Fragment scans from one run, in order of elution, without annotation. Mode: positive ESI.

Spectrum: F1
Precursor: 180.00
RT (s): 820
#Peak m/z, norm. int.
180.099, 67
180.154, 100
END

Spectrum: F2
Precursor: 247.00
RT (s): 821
#Peak m/z, norm. int.
57.070, 62
95.084, 12
124.088, 66
141.075, 14
177.091, 16
187.149, 32
218.884, 87
229.148, 100
END

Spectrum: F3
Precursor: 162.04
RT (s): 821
#Peak m/z, norm. int.
56.969, 8
58.938, 6
70.067, 29
73.027, 100
88.076, 5
98.957, 10
116.069, 16
116.077, 19
130.062, 9
144.061, 6
146.095, 14
147.082, 6
END

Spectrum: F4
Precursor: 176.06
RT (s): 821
#Peak m/z, norm. int.
176.138, 50
176.151, 100
END

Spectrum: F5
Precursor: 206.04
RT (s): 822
#Peak m/z, norm. int.
67.053, 6
118.954, 16
123.079, 8
124.083, 100
124.091, 16
END

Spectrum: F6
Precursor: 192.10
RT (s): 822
#Peak m/z, norm. int.
119.055, 100
END

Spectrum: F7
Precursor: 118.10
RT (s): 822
#Peak m/z, norm. int.
57.936, 6
58.064, 100
59.072, 26
59.930, 14
61.928, 12
72.935, 9
76.932, 17
END

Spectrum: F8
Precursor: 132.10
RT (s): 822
#Peak m/z, norm. int.
55.934, 7
61.929, 13
62.927, 100
103.955, 54
END

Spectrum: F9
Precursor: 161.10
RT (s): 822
#Peak m/z, norm. int.
91.055, 9
119.088, 14
128.054, 15
133.065, 38
161.100, 100
END

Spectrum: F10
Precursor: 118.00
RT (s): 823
#Peak m/z, norm. int.
58.065, 100
59.073, 51
59.929, 26
61.926, 10
72.936, 8
76.930, 17
89.941, 13
99.966, 6
END

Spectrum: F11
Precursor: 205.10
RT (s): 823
#Peak m/z, norm. int.
55.058, 8
81.069, 14
103.051, 5
105.070, 8
123.080, 100
128.060, 7
132.079, 5
149.016, 13
END

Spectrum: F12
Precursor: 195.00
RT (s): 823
#Peak m/z, norm. int.
51.021, 9
65.040, 23
77.037, 47
81.069, 8
93.033, 16
95.048, 100
121.028, 68
123.078, 11
135.111, 10
138.061, 10
149.059, 19
149.076, 7
167.070, 98
177.091, 5
177.164, 5
END

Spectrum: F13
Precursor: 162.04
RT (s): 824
#Peak m/z, norm. int.
70.066, 34
73.028, 100
98.960, 16
116.064, 8
116.074, 37
END

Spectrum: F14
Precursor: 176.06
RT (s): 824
#Peak m/z, norm. int.
146.099, 100
END

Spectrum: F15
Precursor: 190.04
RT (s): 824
#Peak m/z, norm. int.
190.095, 100
END

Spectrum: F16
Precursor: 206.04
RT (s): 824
#Peak m/z, norm. int.
122.101, 22
123.082, 100
124.084, 22
END

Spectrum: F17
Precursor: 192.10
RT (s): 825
#Peak m/z, norm. int.
192.138, 100
192.155, 27
END

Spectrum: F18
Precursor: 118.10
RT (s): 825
#Peak m/z, norm. int.
57.891, 4
57.931, 4
58.065, 100
58.898, 4
59.072, 36
59.928, 10
59.937, 10
61.926, 5
76.931, 19
END

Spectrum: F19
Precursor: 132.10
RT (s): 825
#Peak m/z, norm. int.
61.927, 6
62.928, 100
90.899, 7
103.958, 33
END

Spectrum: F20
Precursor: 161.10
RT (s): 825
#Peak m/z, norm. int.
77.038, 9
79.055, 34
79.067, 5
91.053, 100
105.071, 26
115.051, 25
117.069, 59
118.055, 17
119.080, 25
128.065, 41
133.098, 36
146.079, 19
END

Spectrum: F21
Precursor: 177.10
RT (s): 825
#Peak m/z, norm. int.
65.036, 26
83.018, 7
91.053, 35
94.896, 24
119.085, 9
121.029, 53
121.099, 27
149.025, 100
159.078, 31
END

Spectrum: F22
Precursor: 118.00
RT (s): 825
#Peak m/z, norm. int.
58.064, 100
59.072, 35
61.927, 17
72.938, 14
76.935, 24
END

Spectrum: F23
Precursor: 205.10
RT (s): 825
#Peak m/z, norm. int.
77.041, 7
105.073, 4
123.079, 100
145.098, 7
149.024, 11
161.097, 5
177.014, 19
END

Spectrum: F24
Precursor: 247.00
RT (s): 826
#Peak m/z, norm. int.
55.053, 100
57.071, 17
121.064, 49
130.085, 26
130.093, 51
131.091, 77
165.083, 58
165.098, 58
171.100, 59
END

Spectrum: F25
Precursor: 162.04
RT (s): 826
#Peak m/z, norm. int.
57.935, 23
73.027, 100
81.003, 9
91.052, 5
98.959, 14
116.071, 49
126.967, 8
132.084, 12
144.073, 8
146.097, 4
END

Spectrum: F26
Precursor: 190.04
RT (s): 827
#Peak m/z, norm. int.
55.056, 16
57.933, 100
91.055, 42
END

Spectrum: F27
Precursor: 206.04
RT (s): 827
#Peak m/z, norm. int.
73.030, 29
123.085, 62
124.083, 100
END

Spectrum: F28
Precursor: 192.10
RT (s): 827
#Peak m/z, norm. int.
136.121, 100
END

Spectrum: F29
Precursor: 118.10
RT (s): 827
#Peak m/z, norm. int.
55.931, 5
58.064, 100
59.073, 20
59.930, 11
61.929, 10
72.939, 4
76.933, 12
END

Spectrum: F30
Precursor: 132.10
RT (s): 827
#Peak m/z, norm. int.
61.927, 5
62.928, 100
72.929, 6
102.952, 18
103.947, 11
103.962, 11
106.923, 14
END

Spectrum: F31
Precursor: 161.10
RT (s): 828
#Peak m/z, norm. int.
91.051, 19
105.068, 64
105.081, 31
133.063, 100
146.083, 74
END

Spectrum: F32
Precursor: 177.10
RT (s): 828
#Peak m/z, norm. int.
91.051, 97
93.039, 10
94.900, 20
107.087, 31
135.922, 35
149.021, 100
159.120, 13
END

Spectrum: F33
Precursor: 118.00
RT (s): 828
#Peak m/z, norm. int.
57.935, 7
58.065, 100
59.073, 38
59.930, 14
61.928, 15
72.939, 10
76.932, 5
89.940, 11
END

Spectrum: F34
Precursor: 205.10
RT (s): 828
#Peak m/z, norm. int.
77.038, 27
121.061, 11
121.102, 8
123.082, 100
124.988, 16
145.100, 13
149.019, 21
END

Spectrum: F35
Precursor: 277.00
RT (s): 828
#Peak m/z, norm. int.
69.070, 70
79.054, 93
91.054, 100
166.060, 27
184.072, 57
END

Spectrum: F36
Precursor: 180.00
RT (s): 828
#Peak m/z, norm. int.
180.100, 100
180.121, 100
END

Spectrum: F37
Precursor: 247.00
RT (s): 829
#Peak m/z, norm. int.
91.052, 49
104.101, 53
124.968, 58
150.986, 96
229.144, 100
END

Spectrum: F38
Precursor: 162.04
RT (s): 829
#Peak m/z, norm. int.
70.066, 16
73.029, 100
116.072, 41
132.083, 11
END

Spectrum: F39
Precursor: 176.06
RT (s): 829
#Peak m/z, norm. int.
176.120, 67
176.147, 100
END

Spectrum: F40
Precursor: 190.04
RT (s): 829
#Peak m/z, norm. int.
131.961, 100
END

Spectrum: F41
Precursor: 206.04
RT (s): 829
#Peak m/z, norm. int.
124.087, 100
END

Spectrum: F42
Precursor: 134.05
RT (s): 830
#Peak m/z, norm. int.
64.926, 100
END

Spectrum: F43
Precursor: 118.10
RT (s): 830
#Peak m/z, norm. int.
57.888, 6
57.939, 11
58.065, 100
59.073, 25
59.931, 5
76.936, 9
END

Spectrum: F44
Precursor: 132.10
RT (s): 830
#Peak m/z, norm. int.
62.928, 100
103.960, 38
END

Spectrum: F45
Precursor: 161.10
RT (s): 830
#Peak m/z, norm. int.
105.071, 59
118.069, 63
119.084, 16
133.063, 100
133.100, 17
END

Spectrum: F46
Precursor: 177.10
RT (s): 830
#Peak m/z, norm. int.
91.053, 28
115.058, 10
121.037, 42
135.926, 11
149.020, 100
149.035, 35
END

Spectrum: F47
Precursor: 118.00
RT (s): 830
#Peak m/z, norm. int.
57.935, 5
58.065, 100
59.072, 25
59.931, 13
61.928, 8
71.930, 6
72.936, 8
76.931, 25
END

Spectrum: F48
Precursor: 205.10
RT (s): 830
#Peak m/z, norm. int.
95.051, 6
123.081, 100
149.025, 6
187.153, 11
END

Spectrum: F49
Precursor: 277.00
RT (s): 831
#Peak m/z, norm. int.
121.100, 19
133.101, 27
141.067, 7
159.125, 7
165.052, 15
184.072, 100
194.026, 8
231.132, 36
258.020, 19
END

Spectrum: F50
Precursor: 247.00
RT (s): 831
#Peak m/z, norm. int.
55.054, 48
104.109, 100
107.077, 34
229.141, 49
END

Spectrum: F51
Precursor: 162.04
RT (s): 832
#Peak m/z, norm. int.
70.063, 7
72.044, 14
73.028, 100
116.075, 18
END

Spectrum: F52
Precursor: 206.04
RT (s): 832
#Peak m/z, norm. int.
86.098, 12
123.077, 100
END

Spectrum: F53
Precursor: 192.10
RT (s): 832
#Peak m/z, norm. int.
166.072, 19
190.073, 100
END

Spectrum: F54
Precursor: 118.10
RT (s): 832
#Peak m/z, norm. int.
58.065, 100
59.076, 31
59.927, 5
76.929, 12
END

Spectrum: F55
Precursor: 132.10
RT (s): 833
#Peak m/z, norm. int.
61.930, 5
62.927, 100
87.949, 17
END

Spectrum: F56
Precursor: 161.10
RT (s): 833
#Peak m/z, norm. int.
131.087, 95
133.063, 48
133.102, 24
146.075, 100
END

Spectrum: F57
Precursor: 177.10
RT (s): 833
#Peak m/z, norm. int.
91.049, 48
91.063, 48
105.074, 51
177.097, 100
END

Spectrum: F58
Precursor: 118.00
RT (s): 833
#Peak m/z, norm. int.
56.050, 5
58.064, 100
59.072, 29
END

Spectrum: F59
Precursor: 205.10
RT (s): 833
#Peak m/z, norm. int.
123.081, 100
137.093, 10
END

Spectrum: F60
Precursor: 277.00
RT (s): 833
#Peak m/z, norm. int.
277.110, 100
277.134, 80
END

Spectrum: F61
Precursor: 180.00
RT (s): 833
#Peak m/z, norm. int.
134.099, 100
END

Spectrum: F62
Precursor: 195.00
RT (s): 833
#Peak m/z, norm. int.
50.018, 4
65.040, 22
77.039, 57
95.048, 97
121.024, 20
121.031, 71
136.964, 21
149.051, 11
163.074, 23
167.066, 100
END

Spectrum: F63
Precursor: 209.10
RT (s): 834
#Peak m/z, norm. int.
51.023, 100
END

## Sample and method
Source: Mus musculus
Acquired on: ABI Sciex 5600 TripleTOF
Sample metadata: treatment: none (chow diet); material: serum; genotype: Ahr heterozygous (Ahr+/-)
Study: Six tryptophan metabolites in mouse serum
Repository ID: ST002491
